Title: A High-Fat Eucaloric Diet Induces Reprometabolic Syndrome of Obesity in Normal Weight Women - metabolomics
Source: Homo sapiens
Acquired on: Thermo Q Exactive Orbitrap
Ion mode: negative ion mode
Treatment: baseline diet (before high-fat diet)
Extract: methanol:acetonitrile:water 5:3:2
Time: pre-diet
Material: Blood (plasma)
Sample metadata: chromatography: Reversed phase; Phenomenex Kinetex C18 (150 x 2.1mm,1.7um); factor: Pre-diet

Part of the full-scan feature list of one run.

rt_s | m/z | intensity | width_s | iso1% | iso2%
38 | 200.997 | 4.3e4 | 1 | - | -
38 | 230.992 | 4.1e4 | 3 | - | -
38 | 272.087 | 4.0e4 | 2 | - | -
38 | 272.066 | 4.0e4 | 1 | - | -
38 | 147.040 | 3.2e4 | 3 | - | -
38 | 284.980 | 3.2e4 | 2 | - | -
39 | 159.029 | 4.0e5 | 2 | - | -
39 | 125.023 | 3.9e5 | 2 | - | -
39 | 100.998 | 3.9e5 | 3 | - | -
39 | 130.050 | 3.6e5 | 2 | - | -
39 | 223.046 | 3.4e5 | 2 | - | -
39 | 213.017 | 3.1e5 | 2 | - | -
39 | 193.035 | 2.8e5 | 1 | - | -
39 | 237.061 | 2.4e5 | 1 | - | -
39 | 141.018 | 2.1e5 | 2 | - | -
39 | 307.115 | 1.9e5 | 2 | - | -
39 | 357.104 | 1.9e5 | 2 | - | -
39 | 247.023 | 1.9e5 | 2 | - | -
39 | 299.098 | 1.8e5 | 2 | - | -
39 | 304.000 | 1.7e5 | 8 | - | -
39 | 99.007 | 1.6e5 | 2 | - | -
39 | 381.978 | 1.6e5 | 11 | - | -
39 | 83.012 | 1.5e5 | 3 | - | -
39 | 159.893 | 1.4e5 | 51 | - | -
39 | 89.026 | 1.3e5 | 2 | - | -
39 | 310.115 | 1.3e5 | 1 | - | -
39 | 347.108 | 1.3e5 | 2 | - | -
39 | 115.014 | 1.2e5 | 2 | - | -
39 | 226.057 | 1.2e5 | 2 | - | -
39 | 381.102 | 1.2e5 | 3 | - | -
39 | 147.029 | 1.1e5 | 2 | - | -
39 | 222.062 | 1.1e5 | 2 | - | -
39 | 342.140 | 1.0e5 | 1 | - | -
39 | 296.110 | 1.0e5 | 1 | - | -
39 | 249.020 | 1.0e5 | 2 | - | -
39 | 201.038 | 1.0e5 | 5 | - | -
39 | 241.999 | 1.0e5 | 4 | - | -
39 | 271.067 | 9.9e4 | 2 | - | -
39 | 256.091 | 9.6e4 | 1 | - | -
39 | 97.028 | 9.5e4 | 2 | - | -
39 | 218.067 | 9.4e4 | 2 | - | -
39 | 344.075 | 9.4e4 | 1 | - | -
39 | 285.002 | 8.5e4 | 9 | - | -
39 | 434.107 | 8.4e4 | 1 | - | -
39 | 99.044 | 8.0e4 | 3 | - | -
39 | 180.033 | 8.0e4 | 1 | - | -
39 | 115.002 | 7.9e4 | 3 | - | -
39 | 168.065 | 7.7e4 | 1 | - | -
39 | 186.038 | 7.5e4 | 2 | - | -
39 | 296.099 | 7.4e4 | 1 | - | -
39 | 132.065 | 7.2e4 | 3 | - | -
39 | 173.008 | 7.0e4 | 1 | - | -
39 | 461.085 | 6.9e4 | 1 | - | -
39 | 200.053 | 6.4e4 | 3 | - | -
39 | 316.117 | 6.3e4 | 2 | - | -
39 | 355.136 | 6.3e4 | 2 | - | -
39 | 144.029 | 6.0e4 | 4 | - | -
39 | 395.097 | 5.8e4 | 2 | - | -
39 | 207.051 | 5.2e4 | 3 | - | -
39 | 302.147 | 4.9e4 | 1 | - | -
39 | 90.008 | 4.9e4 | 4 | - | -
39 | 247.044 | 4.6e4 | 4 | - | -
39 | 231.027 | 4.5e4 | 1 | - | -
39 | 153.029 | 4.4e4 | 6 | - | -
39 | 81.033 | 4.3e4 | 2 | - | -
39 | 296.992 | 4.0e4 | 2 | - | -
39 | 488.035 | 4.0e4 | 3 | - | -
39 | 253.057 | 3.9e4 | 1 | - | -
39 | 193.023 | 3.5e4 | 3 | - | -
39 | 282.120 | 1.3e5 | 1 | - | -
39 | 157.036 | 8.8e4 | 1 | - | -
39 | 353.561 | 6.6e4 | 1 | - | -
39 | 116.045 | 5.8e4 | 2 | - | -
39 | 217.047 | 5.1e4 | 2 | - | -
39 | 312.130 | 4.3e4 | 2 | - | -
39 | 261.979 | 3.8e4 | 4 | - | -
39 | 102.055 | 3.1e5 | 2 | - | -
39 | 151.060 | 1.3e5 | 2 | - | -
39 | 261.059 | 6.3e4 | 3 | - | -
40 | 340.162 | 1.6e5 | 1 | - | -
40 | 306.168 | 1.5e5 | 1 | - | -
40 | 366.109 | 1.3e5 | 1 | - | -
40 | 176.092 | 1.3e5 | 2 | - | -
40 | 162.076 | 8.8e4 | 1 | - | -
40 | 237.015 | 3.8e4 | 5 | - | -
40 | 206.103 | 3.7e5 | 2 | - | -
40 | 196.074 | 1.5e5 | 1 | - | -
40 | 153.016 | 1.3e5 | 3 | - | -
40 | 199.037 | 1.2e5 | 1 | - | -
40 | 222.098 | 1.1e5 | 2 | - | -
40 | 142.050 | 9.4e4 | 1 | - | -
40 | 151.039 | 5.3e4 | 2 | - | -
40 | 139.000 | 3.1e4 | 3 | - | -
40 | 142.019 | 2.3e4 | 6 | - | -
40 | 173.092 | 3.4e5 | 1 | - | -
40 | 134.027 | 2.7e5 | 1 | - | -
40 | 151.025 | 1.5e5 | 2 | - | -
40 | 142.995 | 5.0e4 | 4 | - | -
40 | 185.042 | 2.3e4 | 3 | - | -
41 | 263.104 | 2.9e5 | 1 | - | -
41 | 202.108 | 2.1e5 | 1 | - | -
41 | 188.092 | 1.1e5 | 1 | - | -
41 | 204.087 | 6.3e4 | 2 | - | -
41 | 140.009 | 5.5e4 | 2 | - | -
41 | 145.086 | 5.3e4 | 1 | - | -
41 | 144.065 | 4.9e4 | 3 | - | -
41 | 205.052 | 3.7e4 | 3 | - | -
41 | 187.097 | 2.1e4 | 4 | - | -
41 | 279.039 | 1.1e5 | 1 | - | -
41 | 202.048 | 1.1e5 | 2 | - | -
41 | 157.086 | 8.4e4 | 2 | - | -
41 | 238.025 | 6.5e4 | 1 | - | -
41 | 159.102 | 6.0e4 | 2 | - | -
41 | 334.126 | 5.6e4 | 2 | - | -
41 | 198.074 | 5.5e4 | 1 | - | -
41 | 184.058 | 5.2e4 | 1 | - | -
41 | 183.102 | 2.7e4 | 2 | - | -
41 | 215.010 | 2.4e4 | 18 | - | -
41 | 255.233 | 2.1e4 | 34 | - | -
41 | 171.102 | 8.8e4 | 3 | - | -
41 | 283.030 | 6.1e4 | 3 | - | -
41 | 171.047 | 4.3e4 | 4 | - | -
41 | 149.060 | 2.3e4 | 3 | - | -
42 | 130.943 | 2.5e5 | 4 | - | -
42 | 100.932 | 1.8e5 | 4 | - | -
42 | 131.943 | 4.2e4 | 4 | - | -
42 | 121.030 | 3.7e4 | 6 | - | -
42 | 135.055 | 3.1e4 | 5 | - | -
42 | 125.071 | 2.9e4 | 5 | - | -
42 | 156.022 | 2.8e4 | 4 | - | -
42 | 93.000 | 2.7e4 | 4 | - | -
42 | 96.055 | 2.4e4 | 5 | - | -
42 | 146.024 | 2.4e4 | 22 | - | -
42 | 108.044 | 2.3e4 | 4 | - | -
42 | 342.998 | 2.0e4 | 12 | - | -
42 | 143.915 | 1.6e5 | 6 | - | -
42 | 96.976 | 1.1e5 | 4 | - | -
42 | 321.966 | 9.5e4 | 5 | - | -
42 | 150.889 | 7.7e4 | 12 | - | -
42 | 160.935 | 6.5e4 | 5 | - | -
42 | 403.926 | 3.7e4 | 6 | - | -
42 | 187.009 | 3.6e4 | 12 | - | -
42 | 323.963 | 3.3e4 | 5 | - | -
42 | 118.898 | 3.2e4 | 12 | - | -
42 | 154.927 | 3.1e4 | 4 | - | -
42 | 129.066 | 3.0e4 | 6 | - | -
42 | 134.046 | 2.8e4 | 4 | - | -
42 | 132.945 | 2.6e4 | 4 | - | -
42 | 118.968 | 2.3e4 | 4 | - | -
42 | 159.938 | 2.1e4 | 5 | - | -
42 | 441.059 | 1.8e4 | 3 | - | -
42 | 126.904 | 1.6e4 | 47 | - | -
42 | 286.006 | 1.5e4 | 3 | - | -
42 | 94.040 | 1.4e4 | 4 | - | -
43 | 115.919 | 1.5e5 | 16 | 13 | -
43 | 92.927 | 5.8e4 | 4 | - | -
43 | 99.055 | 3.3e4 | 6 | - | -
43 | 325.982 | 3.3e4 | 4 | - | -
43 | 152.886 | 2.8e4 | 8 | - | -
43 | 115.006 | 2.7e4 | 35 | - | -
43 | 101.932 | 1.8e4 | 4 | - | -
43 | 183.077 | 1.5e4 | 5 | - | -
43 | 110.071 | 1.5e4 | 8 | - | -
43 | 369.983 | 1.4e4 | 12 | - | -
43 | 285.973 | 1.4e4 | 2 | - | -
43 | 212.020 | 4.3e4 | 5 | - | -
43 | 383.987 | 2.4e4 | 3 | - | -
43 | 313.053 | 2.3e4 | 4 | - | -
43 | 117.003 | 1.8e4 | 4 | - | -
43 | 382.980 | 1.7e4 | 6 | - | -
43 | 403.960 | 1.7e4 | 9 | - | -
43 | 159.014 | 1.6e4 | 5 | - | -
43 | 110.992 | 1.6e4 | 3 | - | -
43 | 443.920 | 1.4e4 | 6 | - | -
43 | 198.954 | 3.7e4 | 5 | - | -
43 | 138.986 | 2.8e4 | 4 | - | -
43 | 196.894 | 2.6e4 | 16 | - | -
43 | 144.974 | 2.4e4 | 5 | - | -
43 | 126.066 | 2.0e4 | 5 | - | -
43 | 461.965 | 1.7e4 | 15 | - | -
43 | 199.170 | 1.2e4 | 5 | - | -
44 | 108.995 | 3.3e5 | 5 | - | -
44 | 76.969 | 2.4e5 | 45 | - | -
44 | 85.039 | 1.8e5 | 9 | - | -
44 | 216.853 | 1.2e5 | 23 | - | -
44 | 99.005 | 1.1e5 | 6 | - | -
44 | 176.043 | 1.1e5 | 8 | - | -
44 | 148.988 | 6.5e4 | 5 | - | -
44 | 160.061 | 5.1e4 | 9 | - | -
44 | 74.960 | 4.5e4 | 10 | - | -
44 | 186.973 | 4.1e4 | 5 | - | -
44 | 174.886 | 2.9e4 | 16 | - | -
44 | 222.976 | 2.4e4 | 15 | - | -
44 | 153.066 | 2.3e4 | 5 | - | -
44 | 174.076 | 2.0e4 | 5 | - | -
44 | 236.992 | 1.9e4 | 10 | - | -
44 | 171.077 | 1.8e4 | 11 | - | -
44 | 180.965 | 1.8e4 | 15 | - | -
44 | 194.981 | 1.8e4 | 9 | - | -
44 | 138.889 | 1.8e4 | 23 | - | -
